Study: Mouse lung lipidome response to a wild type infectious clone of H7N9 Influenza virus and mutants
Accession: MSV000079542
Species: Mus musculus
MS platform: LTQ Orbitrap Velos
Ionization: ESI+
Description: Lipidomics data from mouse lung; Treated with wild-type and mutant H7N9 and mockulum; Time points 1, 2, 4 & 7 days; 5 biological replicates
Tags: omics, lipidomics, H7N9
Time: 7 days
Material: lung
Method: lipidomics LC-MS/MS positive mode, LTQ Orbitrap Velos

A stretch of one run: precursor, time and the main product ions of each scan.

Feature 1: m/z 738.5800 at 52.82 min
720.4519 = 1
695.4626 = 2
679.4769 = 27
481.3418 = 1
378.3165 = 2
188.0818 = 3
187.0458 = 14
185.9873 = 53
184.9907 = 52
183.9990 = 100

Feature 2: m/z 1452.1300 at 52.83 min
1393.2441 = 5
917.6827 = 9
901.7135 = 4
803.8190 = 1
749.6299 = 2
748.6559 = 14
736.7202 = 5
735.6307 = 7
734.6345 = 63
732.6649 = 12
719.6642 = 2
718.6663 = 100
717.6776 = 6
716.6624 = 4

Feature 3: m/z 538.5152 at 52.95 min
522.2105 = 7
521.2004 = 58
520.5365 = 100
506.1464 = 3
505.2077 = 19
502.6568 = 1
283.0554 = 7
282.0801 = 4
281.0703 = 3
184.0915 = 2

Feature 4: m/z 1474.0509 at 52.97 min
1297.3315 = 11
736.5705 = 3
609.0070 = 3
567.2519 = 3
505.5989 = 3
302.1699 = 2
213.9213 = 2
199.1638 = 2
187.0808 = 4
186.0767 = 21
185.0758 = 27
184.0722 = 100
181.9732 = 2
118.0881 = 3

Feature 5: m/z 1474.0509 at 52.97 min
1415.3175 = 12
920.7948 = 6
756.5701 = 13
753.6977 = 5
752.9165 = 8
751.8177 = 11
750.8463 = 8
740.6886 = 15
739.6089 = 45
738.6758 = 74
737.6390 = 100
736.6848 = 79
735.7227 = 45
734.6268 = 7

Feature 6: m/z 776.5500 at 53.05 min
758.6240 = 20
716.5660 = 2
635.5966 = 30
591.6521 = 1
392.3020 = 4
391.2694 = 9
390.3017 = 100
389.3676 = 17
388.3000 = 43
387.3436 = 39
386.3112 = 3
385.3446 = 2
292.2937 = 2
183.9972 = 2

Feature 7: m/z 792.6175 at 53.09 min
774.6368 = 1
735.4519 = 2
734.6281 = 100
733.6292 = 5
732.6969 = 2
652.6089 = 1
651.5839 = 90
607.7291 = 9
606.7010 = 2
605.7568 = 2
552.2532 = 1
526.4480 = 2
184.0216 = 32

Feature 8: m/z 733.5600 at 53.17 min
716.2610 = 2
715.6278 = 4
579.5297 = 2
552.5968 = 3
551.6005 = 3
478.1311 = 3
292.3167 = 2
185.0778 = 24
184.0301 = 100

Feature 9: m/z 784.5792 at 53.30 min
766.7476 = 1
725.5668 = 14
724.5629 = 25
723.5024 = 3
643.6787 = 2
601.5607 = 2
600.6577 = 3
599.5709 = 2
528.4091 = 1
496.3878 = 2
184.8253 = 3
184.0319 = 100

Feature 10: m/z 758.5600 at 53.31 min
700.1980 = 3
699.5446 = 64
698.6501 = 100
697.6875 = 9
575.5768 = 8
574.5833 = 11
573.5937 = 2
552.6393 = 1
184.0715 = 24

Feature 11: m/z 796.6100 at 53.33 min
778.6368 = 2
753.5684 = 7
737.5638 = 4
736.5906 = 2
655.6042 = 17
654.5902 = 3
653.5754 = 2
613.6656 = 1
540.2946 = 3
510.4971 = 1
509.5387 = 2
186.0095 = 5
185.0070 = 19
183.9881 = 100

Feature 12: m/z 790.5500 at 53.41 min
772.5818 = 2
747.5369 = 9
731.5544 = 15
730.5979 = 2
649.5635 = 19
606.3544 = 4
605.5940 = 100
184.0051 = 8

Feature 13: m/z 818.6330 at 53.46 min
801.6630 = 2
800.7794 = 3
775.6711 = 5
761.5900 = 3
760.7046 = 72
759.7460 = 12
758.6844 = 8
678.5405 = 2
677.6350 = 100
633.6760 = 22
632.7018 = 1
631.6140 = 2
478.3958 = 2
184.0296 = 21

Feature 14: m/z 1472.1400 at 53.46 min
736.5722 = 2
735.5706 = 1
198.0879 = 2
187.0802 = 1
186.0768 = 12
185.0760 = 20
184.0723 = 100
124.9993 = 4
104.1066 = 1
98.9838 = 2

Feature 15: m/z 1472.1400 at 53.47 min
1413.1783 = 8
920.8014 = 7
919.7462 = 5
918.7222 = 3
752.6376 = 5
751.6654 = 10
750.6575 = 18
749.6179 = 12
748.7229 = 3
738.6268 = 24
737.6360 = 66
736.6432 = 100
735.6819 = 74
734.6862 = 29

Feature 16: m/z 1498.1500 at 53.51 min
1439.2947 = 14
1130.7714 = 12
776.7020 = 14
764.6765 = 31
763.6703 = 65
762.7144 = 100
761.7119 = 69
760.6888 = 24
749.7759 = 13
738.6740 = 18
737.6781 = 65
736.6936 = 80
735.7145 = 69
734.6947 = 25

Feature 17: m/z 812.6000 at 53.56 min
794.4506 = 3
753.5876 = 3
752.5681 = 1
725.5371 = 2
714.5979 = 1
628.7288 = 2
627.5881 = 100
605.6332 = 1
341.2874 = 2
262.0551 = 4
207.8896 = 1
186.0288 = 5
185.0079 = 17
184.0127 = 70

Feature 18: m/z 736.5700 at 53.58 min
186.0769 = 11
185.0762 = 24
184.0725 = 100
124.9993 = 3

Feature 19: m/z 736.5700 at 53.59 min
185.9896 = 11
185.0095 = 25
184.0399 = 100

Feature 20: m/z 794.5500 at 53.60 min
654.4004 = 5
653.6184 = 100
652.6672 = 17
651.6749 = 5
184.0425 = 13

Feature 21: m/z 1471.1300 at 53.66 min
1412.1086 = 6
920.7665 = 5
919.7228 = 6
918.7198 = 5
917.5573 = 2
820.7484 = 2
751.7079 = 6
750.5924 = 15
749.6509 = 12
748.6604 = 6
737.6154 = 41
736.6138 = 100
735.6290 = 100
734.6119 = 41

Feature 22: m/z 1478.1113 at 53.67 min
1419.1290 = 5
927.6536 = 4
917.5892 = 7
774.6384 = 2
760.6797 = 12
758.7271 = 10
748.6995 = 9
745.4768 = 3
744.6610 = 100
743.6201 = 2
742.7853 = 1
735.7645 = 3
734.6631 = 54
718.6307 = 18

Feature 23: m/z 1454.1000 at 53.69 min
1395.1998 = 10
917.6605 = 5
903.5813 = 6
749.6536 = 4
748.6895 = 15
736.7167 = 15
735.6865 = 32
734.6340 = 100
733.7360 = 5
732.7994 = 5
720.6904 = 84
719.7102 = 32
718.6328 = 19
692.5835 = 7

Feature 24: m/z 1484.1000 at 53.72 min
1425.1444 = 9
1251.4030 = 8
933.5406 = 6
932.7522 = 6
834.9730 = 4
764.7038 = 8
763.7249 = 11
750.6930 = 96
749.6102 = 56
748.5679 = 28
736.7406 = 11
735.6409 = 22
734.6169 = 100
708.7156 = 4

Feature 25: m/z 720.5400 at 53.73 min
596.6224 = 3
580.5034 = 3
579.5770 = 100
578.6134 = 14
577.5834 = 9
551.5725 = 30
184.9788 = 2
184.0179 = 27
170.0225 = 2

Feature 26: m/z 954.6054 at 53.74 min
936.7070 = 87
922.9093 = 77
898.8549 = 62
894.9716 = 50
878.3208 = 100
837.9196 = 58
768.7587 = 44
760.7924 = 85
735.7119 = 48
734.7375 = 44
630.7123 = 57
577.4034 = 45
474.8130 = 50
370.1400 = 54

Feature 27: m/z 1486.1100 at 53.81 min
1467.9086 = 26
1117.8975 = 25
774.7392 = 22
766.6575 = 16
752.7181 = 45
751.8099 = 100
750.7067 = 76
739.5940 = 31
736.6443 = 33
735.7043 = 67
734.6733 = 86
726.7786 = 57
718.7458 = 16
497.4114 = 20

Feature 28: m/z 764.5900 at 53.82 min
188.0811 = 1
187.0803 = 9
186.0768 = 37
185.0760 = 39
184.0724 = 100
127.0035 = 2
126.0029 = 1
124.9993 = 8
104.1066 = 2
98.9836 = 1

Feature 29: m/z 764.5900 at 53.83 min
746.5417 = 5
721.6067 = 4
705.5275 = 6
704.6262 = 1
623.5647 = 7
581.5555 = 1
499.4407 = 2
498.4229 = 1
188.0509 = 1
186.9306 = 11
185.9822 = 45
184.9757 = 46
183.9601 = 100

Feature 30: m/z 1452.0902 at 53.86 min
1393.3276 = 8
1378.0804 = 4
917.7952 = 12
901.7717 = 6
760.7917 = 26
748.7369 = 7
745.6252 = 6
734.6122 = 41
732.7739 = 20
719.5063 = 4
718.7185 = 100
706.6115 = 6
692.5419 = 23
478.2281 = 5

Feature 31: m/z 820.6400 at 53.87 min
802.7136 = 11
762.5957 = 59
761.6604 = 19
749.6927 = 7
679.6278 = 100
678.6039 = 10
677.6238 = 6
651.6357 = 27
637.6832 = 3
635.5208 = 6
564.3838 = 3
478.4019 = 3
184.9707 = 3
183.9831 = 72

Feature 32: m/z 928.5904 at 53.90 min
911.7322 = 11
910.8529 = 43
899.8800 = 13
868.6859 = 20
782.6549 = 100
772.6306 = 15
723.6052 = 15
710.5861 = 14
615.6726 = 11
605.0132 = 16
554.5784 = 20
536.9440 = 19
450.3423 = 12
290.9680 = 11

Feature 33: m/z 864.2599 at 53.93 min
829.2682 = 28
815.1575 = 85
782.6530 = 31
593.1887 = 5
577.0848 = 16
519.2061 = 7
503.1173 = 34
445.0981 = 22
429.1464 = 24
371.1240 = 20
355.0663 = 100
341.0258 = 10
280.9849 = 17
267.0661 = 6

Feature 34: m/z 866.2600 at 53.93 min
831.3890 = 32
817.2448 = 100
816.3352 = 18
579.1756 = 14
505.1497 = 14
503.1623 = 14
447.1927 = 17
431.1285 = 14
373.1253 = 10
371.2355 = 12
357.0990 = 42
356.0753 = 35
355.0825 = 60
281.0512 = 12

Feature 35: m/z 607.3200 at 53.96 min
551.2753 = 100
550.3555 = 58
495.2224 = 32
494.2435 = 43
337.1588 = 56
336.1756 = 74
335.1670 = 42
298.1028 = 22
297.0887 = 20
280.0979 = 54
279.0934 = 47
273.1851 = 23
272.1710 = 29
271.1772 = 23

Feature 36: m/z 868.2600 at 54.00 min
833.2767 = 40
819.2537 = 100
818.5677 = 23
683.6365 = 13
581.1309 = 11
579.0820 = 13
507.1688 = 13
505.2243 = 22
431.1483 = 18
373.1900 = 16
358.1660 = 26
357.1197 = 56
356.1546 = 29
355.0991 = 29

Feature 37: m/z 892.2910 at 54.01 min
873.9463 = 3
829.2994 = 21
815.2039 = 37
813.8213 = 3
577.1308 = 15
519.2349 = 6
503.0808 = 27
445.1609 = 18
429.2026 = 18
371.1358 = 20
355.0821 = 100
340.9855 = 14
281.0382 = 20
267.0423 = 9

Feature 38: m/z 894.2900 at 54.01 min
831.3557 = 31
817.3444 = 50
816.5719 = 19
579.1644 = 17
505.2428 = 22
504.2481 = 20
447.2227 = 17
445.2659 = 16
431.1013 = 26
371.2174 = 15
357.0528 = 44
356.0640 = 43
355.1022 = 100
281.1342 = 19

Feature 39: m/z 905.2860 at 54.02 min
887.9941 = 59
887.2329 = 100
868.8046 = 43
846.7220 = 20
845.9330 = 27
842.0032 = 29
799.5532 = 29
782.5873 = 34
774.6083 = 21
734.8303 = 35
732.5210 = 25
692.5101 = 19
635.4879 = 22
353.1337 = 31

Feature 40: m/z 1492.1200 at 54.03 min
1433.2213 = 8
944.7312 = 9
943.7759 = 15
917.6840 = 9
774.6060 = 14
761.7323 = 8
760.6450 = 100
758.6289 = 50
757.6107 = 20
756.6407 = 10
746.6622 = 16
734.7091 = 31
732.5940 = 92
731.6973 = 8

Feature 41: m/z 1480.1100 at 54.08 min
1421.2860 = 14
774.6945 = 22
761.5948 = 19
760.7000 = 100
748.6063 = 12
746.7202 = 94
745.7402 = 55
744.7148 = 23
736.5702 = 14
735.6246 = 31
734.6875 = 79
720.6869 = 75
719.6010 = 31
718.7943 = 13

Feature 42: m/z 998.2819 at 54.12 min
963.3162 = 100
962.0369 = 6
947.1798 = 6
870.2313 = 3
782.7812 = 4
519.2396 = 4
503.1731 = 43
445.3379 = 16
429.1045 = 54
371.1599 = 15
355.0800 = 37
341.1350 = 11
281.1323 = 18
267.0544 = 9

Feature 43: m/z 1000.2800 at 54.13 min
965.4286 = 100
964.7682 = 66
505.1806 = 19
504.1563 = 18
503.1642 = 25
431.1298 = 32
430.1670 = 10
429.1113 = 29
371.1221 = 10
357.0886 = 13
356.0967 = 9
355.0943 = 21
343.1046 = 8
280.9770 = 9

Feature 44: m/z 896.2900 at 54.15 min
878.4883 = 35
833.2999 = 63
819.2003 = 100
581.0140 = 23
507.2151 = 29
447.1620 = 39
431.0649 = 24
373.0925 = 23
359.1006 = 43
358.1219 = 31
357.0930 = 96
356.1295 = 46
355.1783 = 38
281.0951 = 19

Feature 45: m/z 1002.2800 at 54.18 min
967.3915 = 100
966.5088 = 34
942.2610 = 9
507.1364 = 8
506.2823 = 12
505.1331 = 7
502.8548 = 8
447.1743 = 9
432.1613 = 12
431.1761 = 34
429.1361 = 14
355.1390 = 7
345.0587 = 8
327.0587 = 11

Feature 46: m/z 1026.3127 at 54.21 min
964.1483 = 100
504.1507 = 59
503.1826 = 39
445.1464 = 32
430.0089 = 61
429.1525 = 86
372.1763 = 20
371.1666 = 18
356.1053 = 43
355.1418 = 43
342.0649 = 18
341.0328 = 16
324.9595 = 17
281.0172 = 48

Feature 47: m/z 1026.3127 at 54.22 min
963.3168 = 35
651.3252 = 3
519.2285 = 10
503.2393 = 74
445.1371 = 35
429.1519 = 100
415.1018 = 3
371.2365 = 30
355.8371 = 3
355.0480 = 51
341.0392 = 33
325.1232 = 6
281.0173 = 44
267.0990 = 11

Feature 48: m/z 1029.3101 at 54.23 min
506.2220 = 56
505.3253 = 69
504.0400 = 59
432.1506 = 71
431.1370 = 100
430.2072 = 60
429.1073 = 75
373.0797 = 51
372.1011 = 48
371.0379 = 43
357.0493 = 43
356.0471 = 51
355.0715 = 66
281.0482 = 63

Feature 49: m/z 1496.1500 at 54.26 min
1437.1625 = 9
944.7209 = 9
776.7488 = 10
775.6896 = 14
774.7241 = 9
762.6356 = 60
761.6555 = 100
760.6801 = 57
750.6637 = 7
749.6436 = 15
748.6420 = 9
736.6399 = 49
735.6343 = 86
734.6423 = 57

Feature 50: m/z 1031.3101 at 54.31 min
1012.9187 = 25
968.3363 = 100
506.1230 = 43
505.2615 = 21
446.9470 = 28
430.8922 = 46
429.0667 = 29
374.1771 = 25
373.2828 = 31
371.1469 = 31
357.1939 = 42
355.0422 = 35
343.1323 = 54
284.0893 = 24

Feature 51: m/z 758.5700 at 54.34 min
740.6700 = 5
739.7498 = 1
699.5693 = 53
698.5879 = 89
697.5786 = 9
577.6560 = 3
575.5567 = 7
574.5803 = 12
573.5415 = 3
552.6276 = 1
496.4136 = 1
281.1204 = 1
185.0719 = 3
184.0404 = 100

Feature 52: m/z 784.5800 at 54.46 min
766.6515 = 1
726.4740 = 1
725.5057 = 52
724.5891 = 100
723.7140 = 10
643.5923 = 3
601.5499 = 8
600.5557 = 13
599.6217 = 3
185.0007 = 1
183.9981 = 21

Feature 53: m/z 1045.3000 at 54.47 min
1029.2360 = 100
1027.5636 = 41
1012.7959 = 98
935.8604 = 68
903.8951 = 96
799.2443 = 71
782.7948 = 63
771.8453 = 44
761.6779 = 80
702.8464 = 76
583.3375 = 63
562.4521 = 47
491.0191 = 89
446.1432 = 64

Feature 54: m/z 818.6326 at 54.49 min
800.6711 = 3
775.5491 = 5
774.7196 = 1
761.6965 = 1
760.6254 = 100
759.5398 = 2
758.8180 = 1
678.6051 = 1
677.5608 = 32
633.7254 = 11
632.8018 = 2
184.0230 = 7

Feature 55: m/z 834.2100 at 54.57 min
775.5603 = 29
774.5975 = 100
773.5576 = 9
650.5906 = 16
519.1292 = 7
446.9533 = 5
445.1349 = 41
429.1089 = 29
371.1049 = 40
355.0808 = 25
341.0010 = 14
281.0784 = 7
266.9778 = 9
184.0360 = 17

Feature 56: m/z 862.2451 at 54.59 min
844.7032 = 12
843.9623 = 12
803.6130 = 8
802.6865 = 14
801.7399 = 8
775.6582 = 10
677.5963 = 20
519.1691 = 8
445.0724 = 42
429.0364 = 29
371.0964 = 31
355.0159 = 21
340.9854 = 15
183.9675 = 100

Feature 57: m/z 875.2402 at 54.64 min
857.7335 = 80
856.7351 = 41
816.6252 = 34
815.5858 = 89
814.8353 = 100
691.6165 = 16
690.7451 = 24
689.7848 = 26
618.4155 = 15
506.5185 = 12
505.4445 = 19
292.1491 = 69
222.1481 = 12
184.1314 = 47

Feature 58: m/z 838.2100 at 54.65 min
756.7079 = 15
653.5582 = 53
652.5295 = 41
449.1022 = 27
448.1189 = 21
447.0857 = 35
433.0757 = 17
431.0984 = 32
430.1599 = 16
373.0683 = 32
372.1148 = 16
371.1097 = 19
357.0186 = 26
183.9989 = 100

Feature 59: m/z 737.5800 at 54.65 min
187.0805 = 3
186.0767 = 30
185.0760 = 34
184.0723 = 100
124.9994 = 3

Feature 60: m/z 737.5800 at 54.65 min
187.0019 = 4
185.9986 = 29
184.9972 = 38
184.0099 = 100

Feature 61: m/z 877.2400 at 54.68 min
859.6906 = 100
858.7889 = 36
817.6050 = 73
790.6233 = 15
691.6119 = 29
621.4322 = 25
577.4840 = 19
561.4255 = 33
560.3164 = 45
505.3842 = 34
504.4594 = 46
478.3890 = 51
476.2664 = 14
299.9933 = 42

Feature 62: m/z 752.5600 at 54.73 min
734.6272 = 23
612.2587 = 3
611.6012 = 89
414.4175 = 3
392.3237 = 7
391.3041 = 11
390.3149 = 100
389.3864 = 14
388.3175 = 8
366.2876 = 5
365.3016 = 13
364.2995 = 28
363.3396 = 28
362.3115 = 2

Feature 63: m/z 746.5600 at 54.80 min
728.6403 = 1
703.4832 = 9
606.4810 = 2
605.5759 = 100
604.6531 = 14
603.6560 = 9
577.5839 = 5
184.9562 = 2
184.0018 = 21

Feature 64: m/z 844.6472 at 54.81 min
827.7363 = 2
826.7717 = 24
808.7802 = 3
786.7627 = 8
785.6792 = 15
784.7550 = 8
703.7327 = 50
661.6783 = 3
660.7378 = 3
659.6859 = 100
658.6915 = 3
657.8256 = 3
505.5209 = 3
184.1172 = 17

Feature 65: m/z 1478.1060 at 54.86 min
1460.0844 = 8
1456.0790 = 7
1419.3788 = 22
786.7968 = 10
762.7029 = 10
761.7335 = 13
760.6937 = 37
758.7401 = 26
748.6985 = 13
744.7592 = 100
734.6670 = 76
732.6350 = 14
718.7230 = 52
668.3589 = 7

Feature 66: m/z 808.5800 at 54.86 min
808.5794 = 24
749.5065 = 38
625.5140 = 67
603.5322 = 22
526.3244 = 1
467.2512 = 2
185.0762 = 2
184.0725 = 100
146.9813 = 45
124.9994 = 2

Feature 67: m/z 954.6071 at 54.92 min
936.5378 = 100
910.7780 = 17
895.4186 = 21
894.7168 = 31
833.6329 = 19
832.7178 = 20
808.7649 = 34
757.7922 = 16
744.4385 = 15
630.5825 = 26
487.5588 = 16
372.1855 = 61
370.1680 = 34
340.9153 = 23

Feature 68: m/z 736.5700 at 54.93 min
186.0768 = 11
185.0760 = 26
184.0724 = 100
124.9992 = 3

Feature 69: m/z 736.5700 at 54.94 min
186.0126 = 11
185.0581 = 30
184.0762 = 100

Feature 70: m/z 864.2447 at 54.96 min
815.1473 = 13
782.6223 = 100
776.7158 = 9
679.6605 = 21
447.1784 = 16
445.1720 = 14
431.1647 = 11
429.1904 = 15
371.1172 = 13
357.0613 = 14
355.1436 = 12
283.2991 = 10
281.1585 = 9
184.0937 = 26

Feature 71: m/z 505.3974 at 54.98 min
489.1202 = 12
488.4040 = 22
487.4552 = 100
469.4475 = 10
463.3995 = 9
460.2219 = 24
448.4160 = 12
447.3165 = 26
446.4292 = 16
445.3848 = 25
444.5309 = 8
417.2683 = 14
364.4004 = 12
283.1048 = 24

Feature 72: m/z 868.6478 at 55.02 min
851.4631 = 5
850.6249 = 14
833.5236 = 3
825.6667 = 3
810.6831 = 50
809.6846 = 11
808.6875 = 9
806.3865 = 3
783.7792 = 21
757.8069 = 3
683.6740 = 100
682.7399 = 4
563.9248 = 3
441.4368 = 3

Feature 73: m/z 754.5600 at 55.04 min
695.5483 = 13
695.4450 = 35
571.4676 = 100
549.4846 = 34
391.3103 = 55
390.3072 = 70
389.3039 = 34
366.2644 = 8
365.2643 = 14
364.2607 = 9
267.2868 = 6
266.2839 = 7
184.0726 = 15
146.9812 = 91

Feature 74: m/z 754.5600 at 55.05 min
736.6012 = 40
735.6383 = 5
695.5115 = 46
694.5790 = 6
613.6173 = 27
571.4934 = 7
392.2910 = 3
391.3116 = 37
390.2803 = 51
389.3102 = 23
366.2506 = 49
365.2578 = 100
364.2850 = 77
266.2170 = 3

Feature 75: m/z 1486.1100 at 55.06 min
1441.8319 = 15
1427.6825 = 18
935.7303 = 22
911.4330 = 16
846.7057 = 18
768.7299 = 16
764.6472 = 23
756.6929 = 23
751.9058 = 51
750.6928 = 100
749.5723 = 29
736.6749 = 23
735.6814 = 33
720.8439 = 17

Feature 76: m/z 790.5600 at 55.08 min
772.7661 = 2
748.5596 = 2
747.5579 = 100
731.5729 = 7
730.6281 = 2
667.6069 = 7
650.5393 = 2
649.5858 = 99
606.5081 = 2
605.6244 = 68
404.3188 = 2
185.9960 = 3
184.9959 = 4
184.0203 = 16

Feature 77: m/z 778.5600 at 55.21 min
760.6189 = 56
759.6116 = 14
734.5758 = 8
637.6322 = 18
394.2991 = 47
393.3281 = 100
392.3364 = 68
391.3686 = 4
390.2994 = 51
389.3303 = 18
387.2912 = 26
386.2623 = 34
385.2796 = 18
184.0142 = 8

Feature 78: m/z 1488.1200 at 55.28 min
1349.5764 = 11
911.8848 = 10
910.7758 = 36
830.7623 = 14
810.7083 = 17
782.9019 = 15
781.7686 = 14
756.6860 = 100
754.7388 = 79
746.8404 = 15
728.7805 = 18
697.6053 = 24
695.4894 = 10
551.6922 = 15

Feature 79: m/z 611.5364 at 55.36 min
594.5053 = 5
593.5669 = 39
357.0241 = 28
356.0449 = 71
355.0549 = 49
313.2326 = 9
312.3655 = 10
311.2469 = 19
284.2026 = 42
283.2155 = 100
279.2268 = 66
277.2695 = 7
256.1446 = 7
255.1639 = 19

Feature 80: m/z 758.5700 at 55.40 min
740.7369 = 3
699.5188 = 48
698.5520 = 98
697.5607 = 9
659.6630 = 2
617.6068 = 2
603.5841 = 3
575.5314 = 7
574.6085 = 12
573.5983 = 3
503.2402 = 3
294.2846 = 27
281.0717 = 3
184.0319 = 100

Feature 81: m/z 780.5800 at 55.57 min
721.4655 = 5
597.4812 = 24
575.4998 = 10
391.3097 = 21
390.3070 = 32
389.3040 = 17
293.3020 = 4
292.2990 = 4
184.0723 = 100
146.9812 = 29
132.1012 = 4
121.1008 = 3
104.1066 = 12
95.0854 = 4

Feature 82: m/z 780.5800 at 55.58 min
762.6396 = 30
761.6412 = 6
721.5314 = 19
720.6742 = 3
639.6245 = 8
597.5784 = 3
395.3174 = 3
394.3060 = 4
393.2576 = 5
392.2706 = 43
391.2922 = 100
390.3079 = 91
389.3903 = 19
184.0425 = 4

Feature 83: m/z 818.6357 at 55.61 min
801.6917 = 5
800.6974 = 35
800.0721 = 10
775.5944 = 31
774.6042 = 25
760.6908 = 34
759.5988 = 50
758.6381 = 30
695.5789 = 6
677.6260 = 51
676.6144 = 18
633.6782 = 88
550.5058 = 11
184.0243 = 100

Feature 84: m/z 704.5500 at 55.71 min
686.5353 = 3
366.2658 = 9
365.2629 = 16
364.2592 = 11
341.2941 = 67
340.2916 = 100
339.2881 = 56
315.2784 = 8
314.2758 = 17
313.2725 = 12
267.2864 = 5
266.2834 = 5
185.0760 = 9
184.0724 = 97

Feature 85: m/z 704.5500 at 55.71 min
686.5701 = 41
392.3052 = 13
391.2975 = 18
390.2722 = 11
366.2791 = 59
365.2601 = 100
364.2597 = 66
341.2896 = 20
340.3019 = 28
339.3011 = 15
315.2840 = 2
314.2828 = 3
313.3271 = 2
184.0253 = 9

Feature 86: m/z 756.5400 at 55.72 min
698.2103 = 4
697.5293 = 100
696.8176 = 6
658.5635 = 2
657.6077 = 1
615.6302 = 28
614.6365 = 5
613.6031 = 2
573.5348 = 14
551.5972 = 1

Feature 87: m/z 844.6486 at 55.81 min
827.8213 = 3
826.7820 = 17
825.9203 = 3
808.8184 = 4
801.7097 = 5
786.6924 = 31
785.7407 = 12
784.6478 = 8
746.9022 = 3
703.7131 = 6
682.7777 = 13
659.7185 = 100
605.5189 = 3
184.0817 = 16

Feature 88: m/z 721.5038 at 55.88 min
704.6810 = 4
703.7202 = 7
703.0905 = 4
676.8893 = 2
663.9171 = 3
661.6416 = 4
597.5663 = 3
580.6714 = 28
579.6840 = 7
578.6907 = 8
552.6604 = 9
186.0628 = 8
185.0245 = 20
184.0144 = 100

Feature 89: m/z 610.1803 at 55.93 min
418.9934 = 6
415.0348 = 10
400.9829 = 12
355.0682 = 100
344.9749 = 5
299.0604 = 20
285.0084 = 31
281.0499 = 14
266.9977 = 5
239.0938 = 14
225.0417 = 2
221.0833 = 28
167.0546 = 4
149.0442 = 16

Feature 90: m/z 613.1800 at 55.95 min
358.0662 = 97
357.0659 = 100
356.0688 = 84
355.0680 = 42
301.0573 = 20
300.0607 = 16
287.0052 = 24
286.0083 = 28
285.0083 = 26
239.0938 = 16
223.0794 = 17
222.0836 = 22
221.0833 = 36
149.0440 = 30

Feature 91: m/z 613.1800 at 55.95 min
596.2516 = 5
580.1426 = 12
374.0704 = 5
373.0874 = 5
372.0486 = 5
358.0500 = 100
357.0791 = 100
356.0774 = 78
355.0729 = 41
283.0292 = 5
282.0013 = 4
281.0398 = 5
222.0428 = 4
221.0226 = 5
